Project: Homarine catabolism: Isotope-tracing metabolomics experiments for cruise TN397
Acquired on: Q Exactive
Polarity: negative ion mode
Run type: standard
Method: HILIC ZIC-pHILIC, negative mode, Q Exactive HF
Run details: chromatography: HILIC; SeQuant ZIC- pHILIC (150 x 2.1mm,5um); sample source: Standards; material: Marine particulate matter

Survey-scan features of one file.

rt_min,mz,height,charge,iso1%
20.12,151.0698,3.7e4,-,-
20.15,239.1056,5.3e4,-,-
20.17,152.0458,1.5e5,-,-
20.17,128.0344,8.1e4,-,-
20.17,283.2645,6.8e4,-,-
20.17,112.0030,5.5e4,-,-
20.17,272.9244,4.7e4,-,-
20.18,133.0591,1.1e5,-,-
20.18,149.0542,6.8e4,-,-
20.18,217.0728,4.8e4,-,-
20.18,218.0681,3.8e4,-,-
20.20,117.0200,7.1e4,-,-
20.20,99.0553,5.5e4,-,-
20.20,228.0698,5.3e4,-,-
20.20,164.9388,4.9e4,-,-
20.20,146.0464,4.4e4,-,-
20.20,124.0587,4.4e4,-,-
20.20,219.0884,3.8e4,-,-
20.21,138.0300,1.7e5,-,-
20.21,150.0301,1.3e5,-,-
20.21,165.0409,5.5e4,-,-
20.21,109.0032,5.5e4,-,-
20.21,182.0565,5.3e4,-,-
20.21,99.0440,4.0e4,-,-
20.23,97.0396,4.6e5,-,-
20.23,255.1001,4.0e4,-,-
20.23,124.0141,3.6e4,-,-
20.24,205.0728,1.0e5,-,-
20.24,61.0271,8.8e4,-,-
20.24,203.0571,5.7e4,-,-
20.24,211.0737,5.2e4,-,-
20.24,103.0291,3.9e4,-,-
20.26,91.0210,2.3e5,-,-
20.26,214.0806,9.7e4,-,-
20.26,205.1595,4.6e4,-,-
20.27,156.0406,4.2e4,-,-
20.27,119.0434,3.7e4,-,-
20.29,213.0884,5.2e4,-,-
20.29,92.0130,4.4e4,-,-
20.29,181.0725,3.8e4,-,-
20.31,61.0431,5.8e4,-,-
20.31,80.0242,5.5e4,-,-
20.32,61.0016,3.0e5,-,-
20.32,61.0046,8.2e4,-,-
20.32,213.0735,8.0e4,-,-
20.32,167.0568,5.3e4,-,-
20.32,93.0196,4.9e4,-,-
20.32,92.0260,4.9e4,-,-
20.32,256.9466,4.5e4,-,-
20.34,207.9529,5.0e4,-,-
20.34,93.0002,4.3e4,-,-
20.34,89.9797,4.3e4,-,-
20.35,61.0270,9.9e4,-,-
20.35,68.0242,5.8e4,-,-
20.35,118.0036,4.9e4,-,-
20.37,91.0389,6.1e4,-,-
20.41,61.0368,6.6e4,-,-
20.41,148.0620,5.4e4,-,-
20.41,153.0661,4.5e4,-,-
20.43,94.9919,1.2e5,-,-
20.43,61.0089,7.9e4,-,-
20.44,82.9598,5.6e4,-,-
20.44,182.0566,4.7e4,-,-
20.44,131.0435,4.5e4,-,-
20.46,164.0652,4.2e4,-,-
20.46,143.0705,3.9e4,-,-
20.48,132.9834,5.2e5,-,-
20.48,108.0444,6.7e4,-,-
20.48,203.0570,4.5e4,-,-
20.48,194.9057,3.9e4,-,-
20.49,69.0163,5.9e4,-,-
20.49,112.0029,5.4e4,-,-
20.49,136.0143,4.4e4,-,-
20.49,238.8920,3.7e4,-,-
20.51,155.0454,5.4e4,-,-
20.51,126.0186,5.3e4,-,-
20.52,147.0556,6.5e4,-,-
20.52,132.0386,4.7e4,-,-
20.57,88.0393,3.9e4,-,-
20.58,61.0048,5.5e4,-,-
20.58,144.9746,4.7e4,-,-
20.60,222.9297,5.6e4,-,-
20.60,228.0696,4.5e4,-,-
20.62,167.0568,5.6e4,-,-
20.63,205.1595,4.5e4,-,-
20.63,124.0141,3.9e4,-,-
20.65,213.0736,8.5e4,-,-
20.65,61.0042,5.1e4,-,-
20.66,123.0302,7.5e4,-,-
20.66,214.0816,6.8e4,-,-
20.69,61.0359,1.1e5,-,-
20.71,230.1048,4.4e4,-,-
20.72,125.0711,6.2e4,-,-
20.74,61.0175,4.4e5,-,-
20.74,61.0089,7.8e4,-,-
20.74,157.0114,5.8e4,-,-
20.74,93.0003,4.4e4,-,-
20.74,226.8738,3.7e4,-,-
20.75,66.0166,7.4e4,-,-
20.75,68.0242,6.2e4,-,-
20.75,92.0259,5.7e4,-,-
20.75,164.0571,4.1e4,-,-
20.75,156.0407,3.9e4,-,-
20.75,194.0566,3.6e4,-,-
20.79,121.0397,3.3e5,-,-
20.79,136.0143,4.6e4,-,-
20.80,107.0240,5.2e5,-,-
20.80,99.0189,3.9e5,-,-
20.80,99.0553,6.3e4,-,-
20.80,199.0735,6.1e4,-,-
20.80,124.0393,6.0e4,-,-
20.80,124.0586,5.2e4,-,-
20.80,137.0711,4.7e4,-,-
20.80,178.0730,4.2e4,-,-
20.80,119.0435,3.8e4,-,-
20.82,218.1045,4.5e4,-,-
20.82,192.0775,3.6e4,-,-
20.83,102.9876,5.6e4,-,-
20.83,69.0163,5.1e4,-,-
20.85,107.0368,8.6e4,-,-
20.85,214.0809,8.5e4,-,-
20.85,217.0727,4.1e4,-,-
20.85,232.0840,3.7e4,-,-
20.86,117.0199,1.0e5,-,-
20.86,123.0666,3.9e4,-,-
20.93,135.9442,2.2e5,-,-
20.96,103.0390,2.0e5,-,-
20.96,208.9496,5.5e4,-,-
20.96,164.9388,4.7e4,-,-
20.96,80.0242,4.5e4,-,-
20.97,213.0736,7.8e4,-,-
20.99,76.9902,3.9e5,-,-
20.99,61.0040,7.6e4,-,-
20.99,172.0510,6.2e4,-,-
20.99,112.0506,5.5e4,-,-
20.99,205.1595,4.5e4,-,-
20.99,93.0002,4.4e4,-,-
20.99,126.0186,4.0e4,-,-
21.00,68.0242,4.7e4,-,-
21.00,163.0506,3.9e4,-,-
21.05,102.0185,5.5e4,-,-
21.05,176.0823,5.1e4,-,-
21.06,159.0669,3.2e5,-,-
21.06,135.0302,9.4e4,-,-
21.06,232.0841,4.7e4,-,-
21.06,132.0387,4.0e4,-,-
21.08,61.0271,8.9e4,-,-
21.08,122.0238,4.5e4,-,-
21.11,115.0058,6.1e4,-,-
21.11,114.0550,5.2e4,-,-
21.14,182.0466,4.8e4,-,-
21.17,162.0301,7.4e4,-,-
21.17,125.0711,5.0e4,-,-
21.17,206.0680,4.7e4,-,-
21.17,83.0320,4.3e4,-,-
21.22,61.0269,1.0e5,-,-
21.22,61.9695,4.7e4,-,-
21.22,135.0382,4.4e4,-,-
21.22,199.0735,4.3e4,-,-
21.22,207.0882,4.0e4,-,-
21.22,211.9120,4.0e4,-,-
21.25,117.0200,9.7e4,-,-
21.25,148.0620,5.5e4,-,-
21.25,243.0999,4.9e4,-,-
21.25,230.1048,4.8e4,-,-
21.25,112.0505,4.6e4,-,-
21.25,226.0733,3.8e4,-,-
21.25,131.0434,3.8e4,-,-
21.25,134.0458,3.7e4,-,-
21.25,139.0140,3.7e4,-,-
21.25,241.0846,3.6e4,-,-
21.27,124.0506,4.9e5,-,-
21.27,97.0396,4.7e5,-,-
21.27,111.0553,4.0e5,-,-
21.27,125.0346,3.1e5,-,-
21.27,94.0036,1.5e5,-,-
21.27,165.0409,7.3e4,-,-
21.27,167.0568,5.2e4,-,-
21.27,168.0771,5.1e4,-,-
21.27,164.0652,5.1e4,-,-
21.27,153.0662,4.4e4,-,-
21.27,115.0026,3.9e4,-,-
21.27,108.0322,3.9e4,-,-
21.28,61.0359,1.2e5,-,-
21.28,93.0195,5.5e4,-,-
21.28,80.0242,5.4e4,-,-
21.28,185.0463,5.2e4,-,-
21.28,219.0885,4.0e4,-,-
21.28,112.0030,4.0e4,-,-
21.30,68.0242,6.4e4,-,-
21.30,100.9981,4.2e4,-,-
21.31,73.0157,3.1e5,-,-
21.31,61.0042,8.1e4,-,-
21.31,61.0368,7.5e4,-,-
21.31,61.0106,5.4e4,-,-
21.31,164.9388,4.6e4,-,-
21.31,190.0618,4.0e4,-,-
21.33,122.0238,5.3e4,-,-
21.33,229.0842,4.4e4,-,-
21.34,61.0270,9.0e4,-,-
21.34,82.9598,6.0e4,-,-
21.36,136.0142,4.8e4,-,-
21.38,61.0011,4.2e5,-,-
21.38,132.0387,4.6e4,-,-
21.39,103.0390,1.8e5,-,-
21.39,89.9797,5.3e4,-,-
21.41,172.0510,6.4e4,-,-
21.41,171.1384,4.6e4,-,-
21.41,82.0481,4.0e4,-,-
21.42,214.0813,7.7e4,-,-
21.42,135.0384,4.4e4,-,-
21.44,283.2645,3.7e4,-,-
21.47,144.0195,4.1e4,-,-
21.47,139.0140,4.1e4,-,-
21.48,61.0431,5.8e4,-,-
21.50,137.9397,1.1e5,-,-
21.50,131.0434,4.1e4,-,-
21.56,168.0408,6.8e4,-,-
21.56,66.0166,6.5e4,-,-
21.56,164.0652,5.9e4,-,-
21.56,127.0139,5.7e4,-,-
21.56,121.0034,4.4e4,-,-
21.56,178.0729,3.6e4,-,-
21.58,123.0383,5.0e4,-,-
21.58,68.0242,4.6e4,-,-
21.59,183.0671,6.0e4,-,-
21.59,156.9424,5.9e4,-,-
21.59,203.0571,5.5e4,-,-
21.59,150.9586,5.3e4,-,-
21.59,122.0238,4.6e4,-,-
21.59,126.0186,3.9e4,-,-
21.61,131.0354,4.6e5,-,-
21.61,200.0575,7.1e4,-,-
21.61,204.0887,5.4e4,-,-
21.61,225.0892,5.4e4,-,-
21.61,232.0840,4.7e4,-,-
21.61,121.0590,4.5e4,-,-
21.61,123.0666,4.1e4,-,-
21.62,185.0462,4.7e4,-,-
21.62,217.0728,4.5e4,-,-
21.64,61.0368,7.4e4,-,-
21.64,211.0735,5.3e4,-,-
21.64,207.0884,5.0e4,-,-
21.64,88.0393,4.3e4,-,-
21.65,93.0003,5.0e4,-,-
21.65,256.9467,4.4e4,-,-
21.67,61.0165,4.9e5,-,-
21.67,94.9919,1.1e5,-,-
21.67,155.0454,6.1e4,-,-
21.67,196.0625,5.9e4,-,-
21.67,96.0318,4.7e4,-,-
21.69,61.0172,4.8e5,-,-
21.69,228.0697,5.1e4,-,-
21.70,69.0163,6.1e4,-,-
21.70,137.0711,3.7e4,-,-
21.72,219.0885,4.8e4,-,-
21.72,108.0322,3.6e4,-,-
21.73,164.9387,5.5e4,-,-
21.73,167.0568,4.2e4,-,-
21.75,66.0166,6.0e4,-,-
21.75,155.0355,6.0e4,-,-
21.75,174.9405,4.7e4,-,-
21.75,226.0734,4.3e4,-,-
21.75,218.0680,4.1e4,-,-
21.76,61.1154,2.2e5,-,-
21.76,61.0271,9.1e4,-,-
21.76,182.0566,4.0e4,-,-
21.78,132.0386,4.8e4,-,-
21.78,144.9745,4.2e4,-,-
21.78,227.0577,4.0e4,-,-
21.79,109.0033,6.0e4,-,-
21.79,112.0030,5.8e4,-,-
21.79,99.0553,5.5e4,-,-
21.79,114.0550,4.5e4,-,-
21.79,143.0451,3.9e4,-,-
21.81,61.0175,4.8e5,-,-
21.82,135.9442,2.8e5,-,-
21.82,153.0410,3.9e4,-,-
21.84,136.0143,5.0e4,-,-
21.84,124.0141,3.7e4,-,-
21.84,99.0441,3.6e4,-,-
21.87,82.0480,4.1e4,-,-
21.87,180.0409,3.8e4,-,-
21.89,109.9410,6.5e4,-,-
21.92,92.0130,6.7e4,-,-
21.92,135.0384,5.3e4,-,-
21.92,243.0998,5.1e4,-,-
21.92,230.1048,4.9e4,-,-
21.92,205.1596,4.8e4,-,-
21.92,153.0661,4.3e4,-,-
21.92,263.9118,3.8e4,-,-
21.93,91.0210,2.0e5,-,-
21.93,176.0823,5.9e4,-,-
21.98,91.0307,5.4e4,-,-
21.98,226.0735,5.4e4,-,-
21.98,92.0260,4.7e4,-,-
21.98,122.0714,4.6e4,-,-
22.03,61.1153,2.1e5,-,-
22.03,214.0807,7.6e4,-,-
22.03,177.0412,6.2e4,-,-
22.03,192.0775,4.4e4,-,-
22.04,124.0506,4.0e5,-,-
22.09,164.9386,4.8e4,-,-
22.10,171.1384,5.5e4,-,-
22.10,153.0662,4.9e4,-,-
22.12,158.0716,5.5e4,-,-
22.12,153.0297,5.1e4,-,-
22.12,112.0506,4.8e4,-,-
22.14,61.9982,1.0e5,-,-
22.14,126.0186,5.5e4,-,-
22.14,91.0389,5.4e4,-,-
22.15,112.0142,6.4e4,-,-
22.15,83.0320,5.3e4,-,-
22.17,118.0035,4.6e4,-,-
22.17,148.0620,4.4e4,-,-
22.17,225.0892,4.1e4,-,-
22.17,243.1002,3.7e4,-,-
22.18,283.2645,3.6e4,-,-
22.20,61.0368,5.3e4,-,-
22.21,96.9687,3.3e5,-,-
22.21,88.0393,4.7e4,-,-
22.23,101.0345,1.2e5,-,-
22.23,191.0933,8.5e4,-,-
22.23,164.0571,4.2e4,-,-
22.23,123.0666,3.6e4,-,-
22.24,98.0236,4.8e5,-,-
22.24,124.0506,4.4e5,-,-
22.24,111.0189,2.9e5,-,-
22.24,113.0346,2.4e5,-,-
22.24,96.0080,2.0e5,-,-
22.24,198.0782,1.1e5,-,-
22.24,117.0200,8.5e4,-,-
22.24,176.0572,6.0e4,-,-
22.24,168.0772,6.0e4,-,-
22.24,172.0510,5.4e4,-,-
22.24,112.0505,5.0e4,-,-
22.24,170.0466,4.9e4,-,-
22.24,84.0443,4.9e4,-,-
22.24,139.0141,4.8e4,-,-
22.24,112.0029,4.7e4,-,-
22.26,149.0541,7.5e4,-,-
22.26,165.0409,6.0e4,-,-
22.26,96.0317,5.7e4,-,-
22.26,92.0130,5.3e4,-,-
22.26,185.0463,4.7e4,-,-
22.26,155.0356,4.6e4,-,-
22.27,61.0268,8.0e4,-,-
22.27,68.0242,5.5e4,-,-
22.27,89.9797,5.3e4,-,-
22.29,214.0809,7.9e4,-,-
22.29,121.0591,4.1e4,-,-
22.31,61.0020,2.0e5,-,-
22.31,232.0841,3.9e4,-,-
22.32,156.0406,6.3e4,-,-
22.34,167.0568,7.6e4,-,-
22.34,180.0773,6.6e4,-,-
22.35,147.0556,4.5e4,-,-
22.37,217.0728,4.4e4,-,-
22.38,146.0464,5.5e4,-,-
22.38,61.0041,5.2e4,-,-
22.38,218.0681,4.7e4,-,-
22.40,61.0088,8.4e4,-,-
22.45,127.0139,5.5e4,-,-
22.46,182.0564,4.9e4,-,-
22.46,121.0590,4.6e4,-,-
22.48,124.0506,4.3e5,-,-
22.49,93.0002,4.7e4,-,-
22.49,168.0771,4.4e4,-,-
22.49,144.9745,4.2e4,-,-
22.51,176.0572,4.8e4,-,-
22.54,155.0454,6.2e4,-,-
22.54,207.0884,4.1e4,-,-
22.59,109.0033,4.4e4,-,-
22.59,117.0030,3.6e4,-,-
22.62,88.0393,4.4e4,-,-
22.62,131.0434,4.3e4,-,-
22.62,156.0406,4.1e4,-,-
22.62,132.0387,3.8e4,-,-
22.63,272.9245,4.0e4,-,-
22.65,61.0175,4.6e5,-,-
22.65,61.0270,9.3e4,-,-
22.65,214.0799,8.1e4,-,-
22.65,68.0242,7.0e4,-,-
22.65,118.0036,4.4e4,-,-
22.66,196.0625,4.3e4,-,-
22.66,167.0567,4.2e4,-,-
22.66,117.9277,4.2e4,-,-
22.66,113.0233,3.8e4,-,-
22.68,124.0506,3.7e5,-,-
22.68,176.0653,3.8e4,-,-
22.69,213.0736,1.1e5,-,-
22.69,83.0320,4.5e4,-,-
22.71,146.0463,4.5e4,-,-
22.71,143.0705,3.6e4,-,-
22.73,228.0699,4.1e4,-,-
22.76,114.0186,2.2e5,-,-
22.76,220.0838,7.6e4,-,-
22.76,222.9297,6.2e4,-,-
22.76,148.0620,5.4e4,-,-
22.76,167.0455,4.7e4,-,-
